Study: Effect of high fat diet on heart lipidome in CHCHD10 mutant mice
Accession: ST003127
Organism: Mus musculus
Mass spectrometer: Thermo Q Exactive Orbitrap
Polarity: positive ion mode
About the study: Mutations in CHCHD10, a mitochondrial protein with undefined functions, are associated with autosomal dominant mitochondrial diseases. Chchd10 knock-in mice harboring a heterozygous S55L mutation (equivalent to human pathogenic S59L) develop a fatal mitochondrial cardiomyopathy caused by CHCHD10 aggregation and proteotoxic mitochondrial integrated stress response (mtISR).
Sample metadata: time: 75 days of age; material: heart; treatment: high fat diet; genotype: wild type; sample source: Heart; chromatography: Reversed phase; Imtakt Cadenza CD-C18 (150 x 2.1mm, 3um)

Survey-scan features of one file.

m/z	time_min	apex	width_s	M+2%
872.535	15.35	1.8e6	19	-
569.541	15.35	1.4e6	13	-
738.540	15.35	9.2e5	9	-
868.531	15.35	9.1e5	15	-
937.677	15.35	8.9e5	16	-
791.574	15.35	7.6e5	22	-
1184.339	15.35	5.2e5	8	-
991.636	15.35	4.5e5	16	-
793.557	15.37	1.0e6	13	-
1195.331	15.37	9.6e5	8	-
786.529	15.37	8.0e5	12	-
866.521	15.37	7.7e5	16	-
410.761	15.37	4.2e5	14	-
803.602	15.37	3.7e5	14	-
852.557	15.39	6.4e6	15	-
874.538	15.39	1.2e6	16	-
840.622	15.39	1.0e6	21	-
846.599	15.39	8.0e5	12	-
782.707	15.39	7.7e5	15	-
851.552	15.39	6.2e5	15	-
827.604	15.39	5.4e5	23	-
884.495	15.39	5.2e5	10	-
1192.822	15.39	4.5e5	7	-
940.522	15.39	3.6e5	12	-
902.526	15.41	6.0e5	15	-
942.545	15.41	3.8e5	12	-
599.501	15.41	2.8e5	7	-
862.552	15.43	6.8e5	16	-
869.531	15.43	5.9e5	15	-
875.634	15.43	5.9e5	9	-
791.533	15.43	4.7e5	9	-
844.581	15.43	3.2e5	7	-
762.507	15.44	1.8e6	12	-
938.678	15.44	5.4e5	13	-
688.489	15.46	6.8e5	12	-
883.530	15.46	3.9e5	14	-
704.522	15.48	7.0e5	15	-
861.545	15.48	6.8e5	12	-
882.598	15.50	4.8e6	14	19
715.575	15.50	1.3e6	15	-
724.629	15.50	4.7e5	10	-
747.516	15.52	5.0e6	12	15
838.534	15.52	3.3e5	12	-
741.551	15.54	1.9e6	13	11
785.469	15.54	1.4e6	12	19
718.537	15.54	4.8e5	34	-
1024.675	15.54	3.3e5	8	-
705.522	15.54	3.1e5	8	-
576.467	15.56	1.8e6	18	8
720.496	15.56	1.7e6	13	-
791.479	15.56	1.4e6	11	13
904.588	15.56	1.2e6	12	17
632.528	15.56	1.1e6	19	-
1167.703	15.56	9.9e5	14	37
569.363	15.56	6.9e5	19	-
575.444	15.56	6.3e5	15	-
776.583	15.56	2.9e5	13	-
909.546	15.58	5.6e5	14	-
887.560	15.58	5.1e5	14	-
604.497	15.58	3.6e5	14	-
774.536	15.58	2.9e5	21	-
553.389	15.60	2.1e6	19	5
1197.745	15.60	1.2e6	13	-
627.534	15.60	9.3e5	12	15
1046.659	15.60	5.8e5	12	28
742.476	15.60	3.9e5	12	-
589.461	15.60	3.8e5	14	-
971.577	15.60	3.6e5	13	-
313.273	15.60	3.2e5	15	-
794.534	15.60	3.1e5	11	-
601.518	15.62	2.3e6	22	10
592.460	15.62	6.7e5	14	-
750.504	15.62	5.0e5	12	-
633.530	15.62	4.2e5	16	-
664.513	15.62	3.5e5	12	-
794.567	15.64	6.1e6	18	14
890.574	15.64	1.6e6	13	-
613.519	15.64	1.6e6	12	9
895.530	15.64	1.1e6	12	-
618.511	15.64	7.0e5	19	-
569.384	15.64	5.8e5	14	-
773.532	15.64	5.5e5	16	-
814.536	15.66	2.4e6	13	-
564.428	15.66	1.2e6	18	-
728.603	15.66	1.1e6	13	12
890.653	15.66	5.2e5	11	21
838.571	15.66	3.0e5	9	-
788.557	15.68	3.3e6	14	56
795.513	15.68	1.2e6	19	-
822.598	15.68	3.5e5	14	-
816.588	15.70	4.6e6	13	17
810.532	15.70	6.0e5	15	-
1163.741	15.70	5.8e5	14	34
548.540	15.70	5.7e5	14	-
657.234	15.70	5.4e5	14	-
736.487	15.70	5.3e5	11	-
710.592	15.70	5.1e5	15	18
836.515	15.70	4.1e5	9	-
585.359	15.70	3.3e5	16	-
714.506	15.72	2.7e6	13	13
